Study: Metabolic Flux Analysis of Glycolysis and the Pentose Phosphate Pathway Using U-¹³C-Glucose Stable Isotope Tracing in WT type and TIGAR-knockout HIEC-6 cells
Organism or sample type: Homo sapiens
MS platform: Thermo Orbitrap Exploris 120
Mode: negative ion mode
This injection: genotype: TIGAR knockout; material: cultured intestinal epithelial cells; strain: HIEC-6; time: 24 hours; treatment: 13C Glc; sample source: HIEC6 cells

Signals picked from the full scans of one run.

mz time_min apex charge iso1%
220.0496 3.40 1.5e6 - -
201.0709 3.40 1.3e6 - -
289.0499 3.40 9.5e5 - -
222.0466 3.40 7.8e5 - -
78.9590 3.40 4.4e5 - -
70.9461 3.41 3.5e5 - -
694.6669 3.42 3.0e5 - -
183.0663 3.42 2.1e5 - -
839.3366 3.42 2.5e5 - -
195.0436 3.43 8.3e5 - -
82.0298 3.43 2.4e5 - -
132.9002 3.44 1.2e6 - -
162.8394 3.44 9.3e5 - -
195.9761 3.44 3.4e5 - -
130.0396 3.44 1.2e6 1 12
142.9729 3.44 4.8e5 - -
89.0244 3.45 8.6e5 - -
100.9259 3.45 5.3e5 - -
945.5097 3.45 2.8e5 - -
695.3321 3.46 2.5e5 - -
693.3353 3.46 2.4e5 - -
89.0244 3.46 1.1e6 - -
84.0455 3.46 4.1e5 - -
97.9313 3.46 2.6e5 - -
74.0247 3.46 2.6e5 - -
227.9606 3.46 4.4e5 - -
178.8587 3.46 3.0e5 - -
137.8918 3.47 1.2e6 - -
128.8921 3.47 9.8e5 - -
132.8678 3.47 8.5e5 - -
134.8967 3.47 7.0e5 - -
165.8405 3.47 5.3e5 - -
117.0194 3.47 2.8e5 - -
838.0059 3.48 4.4e5 - -
837.0077 3.48 2.2e5 3 100
162.8469 3.48 2.2e5 - -
160.8420 3.48 1.3e6 - -
162.8393 3.48 1.2e6 - -
73.0295 3.48 2.1e5 - -
217.0830 3.49 7.7e5 - -
202.0824 3.49 6.3e5 - -
96.9696 3.49 8.2e5 - -
219.0897 3.49 2.3e5 - -
84.9512 3.49 2.3e5 - -
98.0247 3.50 2.9e5 - -
198.9544 3.50 4.0e5 - -
271.0394 3.50 2.5e5 - -
265.0192 3.50 2.2e5 - -
144.9700 3.50 2.0e5 - -
838.0053 3.51 3.8e5 - -
195.8108 3.51 1.1e6 - -
325.0267 3.51 7.6e5 - -
78.9590 3.51 7.1e5 - -
80.9652 3.51 4.7e5 - -
199.0725 3.51 3.9e5 - -
193.9790 3.51 2.3e5 - -
378.1492 3.51 2.3e5 - -
293.1759 3.51 2.2e5 - -
130.8892 3.51 1.3e6 1 16
128.8922 3.51 1.2e6 1 16
319.0065 3.51 7.0e5 - -
180.8595 3.51 7.0e5 - -
82.9541 3.51 5.3e5 - -
159.9393 3.51 4.6e5 - -
163.8461 3.51 4.2e5 - -
163.8356 3.51 4.1e5 - -
223.0570 3.51 3.0e5 - -
289.0499 3.52 9.0e5 - -
174.8609 3.52 5.2e5 - -
276.9316 3.52 4.1e5 - -
836.6744 3.52 3.2e5 - -
117.9287 3.52 3.2e5 - -
182.8565 3.52 2.8e5 - -
180.8558 3.52 2.2e5 - -
148.0526 3.52 1.4e6 - -
146.0459 3.52 1.3e6 - -
74.0247 3.52 9.4e5 - -
116.0353 3.52 7.9e5 - -
114.9493 3.52 5.8e5 - -
168.9893 3.52 5.7e5 - -
118.0421 3.52 4.6e5 - -
182.8616 3.52 3.3e5 - -
324.0303 3.52 2.8e5 - -
120.0316 3.52 2.4e5 - -
104.0353 3.52 2.3e5 - -
283.0298 3.53 9.2e5 - -
170.8322 3.53 7.1e5 - -
177.8599 3.53 6.2e5 - -
163.8448 3.53 5.2e5 - -
327.0237 3.53 3.0e5 - -
238.9128 3.53 2.6e5 - -
129.8703 3.53 2.1e5 - -
127.8736 3.53 2.9e5 - -
288.0536 3.53 2.7e5 - -
72.9431 3.53 2.6e5 - -
128.8714 3.53 2.3e5 - -
302.0518 3.54 7.8e5 - -
144.8697 3.54 4.9e5 - -
156.9123 3.54 2.8e5 - -
321.0035 3.54 2.7e5 - -
118.8998 3.54 2.6e5 - -
176.8592 3.54 2.5e5 - -
320.0623 3.54 2.3e5 - -
203.0866 3.54 1.9e6 - -
89.0244 3.54 1.6e6 - -
130.0874 3.54 1.2e6 - -
146.8668 3.54 6.4e5 - -
96.9221 3.54 5.0e5 - -
114.0561 3.54 3.6e5 - -
179.8601 3.54 3.5e5 - -
210.9314 3.54 2.8e5 - -
240.0514 3.55 5.4e5 - -
285.0015 3.55 6.1e5 - -
136.8988 3.55 5.8e5 - -
278.9814 3.55 5.2e5 - -
195.9059 3.55 4.1e5 - -
148.8638 3.55 3.7e5 - -
229.0934 3.55 3.6e5 - -
172.8301 3.56 7.7e5 - -
217.8539 3.56 6.6e5 - -
268.8010 3.56 6.1e5 - -
165.8326 3.56 5.8e5 - -
178.8588 3.56 5.4e5 - -
270.7979 3.56 4.7e5 - -
234.8024 3.56 4.2e5 - -
164.0718 3.56 3.0e5 - -
348.9324 3.56 2.3e5 - -
130.8685 3.56 2.2e5 - -
202.0743 3.56 2.1e5 - -
235.9736 3.56 1.9e6 - -
174.8290 3.56 4.3e5 - -
550.1976 3.56 3.7e5 - -
283.2643 3.56 3.7e5 - -
266.8038 3.56 3.2e5 - -
228.8036 3.56 3.0e5 - -
234.7987 3.56 2.9e5 - -
150.8867 3.56 2.8e5 - -
219.8454 3.56 2.8e5 - -
208.8452 3.56 2.7e5 - -
152.8837 3.56 2.6e5 - -
179.8570 3.56 2.2e5 - -
155.9111 3.56 2.2e5 - -
280.7849 3.56 2.1e5 - -
284.7749 3.56 2.0e5 - -
210.8423 3.56 2.0e5 - -
203.0822 3.56 4.0e5 - -
231.8028 3.56 3.6e5 - -
230.8013 3.56 2.8e5 - -
323.1071 3.56 2.3e5 - -
170.8333 3.57 1.5e6 - -
197.8079 3.57 1.0e6 - -
296.7054 3.57 6.3e5 - -
236.7994 3.57 5.0e5 - -
270.1096 3.57 3.2e5 - -
232.8017 3.57 2.9e5 - -
156.8658 3.57 2.7e5 - -
233.7998 3.57 2.5e5 - -
154.8688 3.57 2.4e5 - -
101.0244 3.57 2.2e5 - -
153.8686 3.57 1.9e6 - -
155.8656 3.57 1.6e6 - -
130.0874 3.57 1.2e6 - -
138.8901 3.57 1.1e6 - -
294.7087 3.57 1.0e6 - -
292.7120 3.57 9.2e5 - -
112.9225 3.57 4.9e5 - -
293.7104 3.57 4.6e5 - -
295.7073 3.57 4.4e5 - -
290.7155 3.57 4.0e5 - -
172.8321 3.57 2.6e5 - -
157.8627 3.57 2.5e5 - -
209.1547 3.57 2.4e5 - -
298.7022 3.57 2.4e5 - -
234.8199 3.58 5.6e5 - -
114.9207 3.58 2.5e5 - -
236.8170 3.58 2.4e5 - -
146.0459 3.58 8.5e5 - -
148.0526 3.58 8.5e5 - -
118.0422 3.58 2.4e5 - -
199.8050 3.59 7.4e5 - -
189.8613 3.59 2.9e5 - -
209.1547 3.59 2.5e5 - -
201.0255 3.60 5.3e5 - -
144.8664 3.60 3.4e5 - -
213.9263 3.60 2.7e5 - -
146.8635 3.60 2.3e5 - -
189.8818 3.60 2.0e5 - -
191.8587 3.60 2.0e5 - -
211.9292 3.60 5.9e5 - -
108.9020 3.60 8.7e5 - -
110.8990 3.60 5.8e5 - -
191.9838 3.60 5.5e5 - -
148.0526 3.60 5.0e5 - -
113.0244 3.60 4.3e5 - -
278.9814 3.60 4.0e5 - -
98.9491 3.60 3.8e5 - -
187.8847 3.60 3.0e5 - -
158.9391 3.61 1.5e6 - -
378.1492 3.61 1.4e6 - -
366.1089 3.61 9.8e5 1 18
378.1422 3.61 5.5e5 - -
220.0496 3.61 5.3e5 - -
372.1222 3.61 4.2e5 - -
116.9725 3.61 3.6e5 - -
114.9493 3.61 2.3e5 - -
185.0762 3.61 2.0e6 - -
179.0561 3.61 1.5e6 1 6
389.0852 3.61 5.9e5 - -
317.1178 3.61 5.4e5 - -
313.1044 3.61 4.4e5 - -
85.0043 3.61 4.2e5 - -
311.0977 3.61 3.9e5 - -
307.0842 3.61 3.9e5 - -
75.0088 3.61 3.9e5 - -
395.1053 3.61 3.4e5 - -
112.9856 3.61 3.4e5 - -
149.0550 3.61 2.7e5 - -
383.0651 3.61 2.7e5 - -
132.9464 3.62 9.6e5 - -
123.0484 3.63 8.8e5 - -
76.0395 3.63 3.4e5 - -
136.0518 3.63 3.4e5 - -
269.0794 3.63 2.1e5 - -
130.0874 3.64 8.0e5 - -
161.0455 3.64 5.4e5 - -
73.0295 3.64 3.8e5 - -
89.0429 3.64 1.8e6 - -
105.0378 3.64 1.4e6 - -
85.0295 3.64 1.3e6 1 8
101.0244 3.64 1.1e6 1 7
119.0350 3.64 6.8e5 - -
149.0551 3.64 5.1e5 - -
100.0306 3.64 3.5e5 - -
87.0087 3.64 2.7e5 - -
158.9890 3.65 1.1e6 - -
123.0484 3.65 1.0e6 - -
131.0350 3.65 2.6e5 - -
83.0138 3.65 2.2e5 - -
143.0350 3.65 3.3e5 1 10
244.0938 3.65 2.1e5 - -
141.0169 3.65 1.9e6 - -
179.0561 3.65 1.2e6 - -
167.0657 3.65 8.3e5 - -
161.0455 3.65 6.4e5 1 9
149.0551 3.65 4.3e5 - -
90.0188 3.65 3.9e5 - -
103.0222 3.65 2.2e5 - -
119.0350 3.66 6.2e5 - -
158.9975 3.66 3.0e5 - -
113.0244 3.67 1.4e6 - -
105.0378 3.67 1.0e6 - -
132.9464 3.69 1.0e6 1 5
112.9225 3.69 3.1e5 - -
89.0244 3.70 1.7e6 - -
236.9712 3.70 1.5e6 - -
430.9298 3.70 4.1e5 - -
820.7833 3.70 2.1e5 - -
842.8296 3.71 1.3e6 1 21
328.9005 3.71 1.0e6 1 6
426.8774 3.71 5.4e5 - -
846.8261 3.71 2.4e5 - -
356.9411 3.71 2.4e5 - -
230.9234 3.71 2.2e5 - -
1038.7833 3.71 2.1e5 1 34
157.9942 3.71 1.7e6 1 20
132.9464 3.71 1.2e6 - -
882.7648 3.71 6.0e5 1 21
940.8065 3.71 5.2e5 1 26
134.9434 3.71 4.3e5 - -
408.9113 3.71 3.6e5 1 11
428.8749 3.71 3.4e5 1 10
980.7415 3.71 3.3e5 1 26
506.8883 3.71 3.1e5 1 16
748.8489 3.71 3.1e5 1 18
552.8945 3.71 2.3e5 - -
71.8755 3.71 2.1e5 - -
433.9252 3.71 2.0e5 - -
431.9275 3.72 1.3e6 - -
784.7880 3.72 7.4e5 1 23
588.8340 3.72 5.8e5 1 13
630.9019 3.72 5.3e5 - -
622.8314 3.72 4.2e5 1 16
728.8788 3.72 3.8e5 1 17
650.8715 3.72 3.5e5 1 21
524.8545 3.72 3.2e5 1 16
720.8085 3.72 2.8e5 1 22
604.8654 3.72 2.8e5 - -
818.7853 3.72 2.3e5 1 22
725.8588 3.72 2.2e5 1 39
333.9507 3.72 9.2e5 1 8
686.8110 3.72 9.2e5 1 16
332.9529 3.72 5.8e5 1 12
330.8980 3.72 4.5e5 1 9
529.9045 3.73 1.2e6 1 25
532.9249 3.73 5.9e5 1 12
528.9068 3.73 5.1e5 - -
191.9838 3.73 5.1e5 - -
310.9344 3.73 4.1e5 - -
454.9175 3.73 2.8e5 - -
201.0710 3.73 2.6e5 - -
203.0866 3.73 4.7e5 - -
434.9479 3.74 1.0e6 1 13
238.9939 3.74 8.3e5 1 6
336.9710 3.74 1.3e6 1 12
201.0255 3.74 7.4e5 - -
215.0335 3.75 8.7e5 - -
238.9688 3.75 2.8e5 - -
130.0874 3.75 5.8e5 - -
89.0244 3.76 9.4e5 - -
118.0510 3.76 3.7e5 - -
148.0074 3.76 2.3e5 - -
221.0307 3.77 7.8e5 1 6
119.0170 3.77 5.1e5 - -
208.1190 3.77 4.1e5 - -
112.9856 3.77 2.2e5 - -
211.0823 3.77 9.0e5 1 8
201.0255 3.77 6.4e5 - -
191.9838 3.78 6.8e5 - -
98.9491 3.80 4.3e5 - -
85.0043 3.80 3.8e5 - -
191.9838 3.80 6.6e5 - -
168.9894 3.81 3.7e5 - -
190.9860 3.82 2.9e5 - -
236.9529 3.82 2.8e5 - -
154.9474 3.83 2.2e5 - -
136.8917 3.84 4.1e5 - -
191.9838 3.85 7.0e5 - -
165.8373 3.85 2.2e5 - -
194.9058 3.85 1.8e6 - -
217.0030 3.85 6.2e5 - -
190.9859 3.85 2.6e5 1 6
195.9058 3.86 2.9e5 1 10
218.9583 3.86 2.5e5 - -
114.9341 3.86 2.5e5 - -
160.9355 3.87 5.1e5 - -
311.0241 3.87 9.9e5 1 10
338.0431 3.87 8.7e5 1 8
165.8373 3.87 6.8e5 - -
283.0807 3.87 2.2e5 - -
322.0691 3.88 1.4e6 - -
295.0501 3.88 1.1e6 1 9
191.9838 3.88 7.4e5 - -
201.0255 3.88 7.0e5 - -
132.0303 3.88 2.8e5 - -
452.0070 3.88 2.7e5 - -
242.0436 3.88 2.3e5 - -
163.8403 3.88 1.4e6 - -
165.8373 3.88 1.4e6 - -
170.8332 3.88 3.7e5 - -
168.8362 3.88 2.8e5 - -
611.1229 3.88 2.7e5 - -
112.9225 3.88 2.5e5 - -
172.8303 3.88 2.0e5 - -
335.0685 3.88 2.0e6 - -
485.2028 3.88 1.5e6 - -
209.1547 3.88 3.8e5 - -
595.1491 3.88 3.1e5 - -
392.9823 3.88 2.6e5 - -
774.2296 3.88 2.6e5 - -
144.8663 3.88 2.1e5 - -
569.0878 3.89 1.5e6 - -
789.2005 3.89 9.8e5 1 48
775.2240 3.89 2.2e5 - -
330.9894 3.89 2.1e5 - -
773.2037 3.89 1.0e6 1 22
494.1925 3.89 3.7e5 - -
370.9589 3.89 2.8e5 - -
173.0567 3.90 6.0e5 - -
236.8773 3.90 3.1e5 - -
336.0720 3.90 2.8e5 - -
354.0300 3.91 1.4e6 - -
353.0322 3.91 1.3e6 - -
355.0276 3.91 4.9e5 - -
531.1098 3.91 4.7e5 - -
607.1345 3.91 3.2e5 - -
79.9573 3.91 2.1e6 - -
335.0223 3.91 9.2e5 - -
89.0244 3.91 7.3e5 - -
236.8442 3.91 6.5e5 - -
281.0983 3.91 4.3e5 - -
136.0073 3.91 3.5e5 - -
499.1780 3.91 3.5e5 - -
235.9792 3.91 3.4e5 - -
309.0021 3.91 3.0e5 - -
93.9727 3.91 2.8e5 - -
237.3059 3.91 2.7e5 - -
532.1074 3.92 9.5e5 1 25
130.0874 3.92 6.8e5 - -
237.3390 3.92 5.8e5 - -
240.0845 3.92 3.0e5 - -
136.8931 3.92 2.8e5 - -
165.0508 3.92 9.0e5 - -
477.1956 3.92 8.5e5 - -
108.0294 3.92 6.4e5 - -
338.0204 3.92 5.5e5 - -
216.8538 3.93 7.8e5 - -
168.9894 3.93 4.9e5 - -
516.1462 3.93 4.3e5 - -
1011.3245 3.93 3.1e5 - -
735.2722 3.93 2.8e5 - -
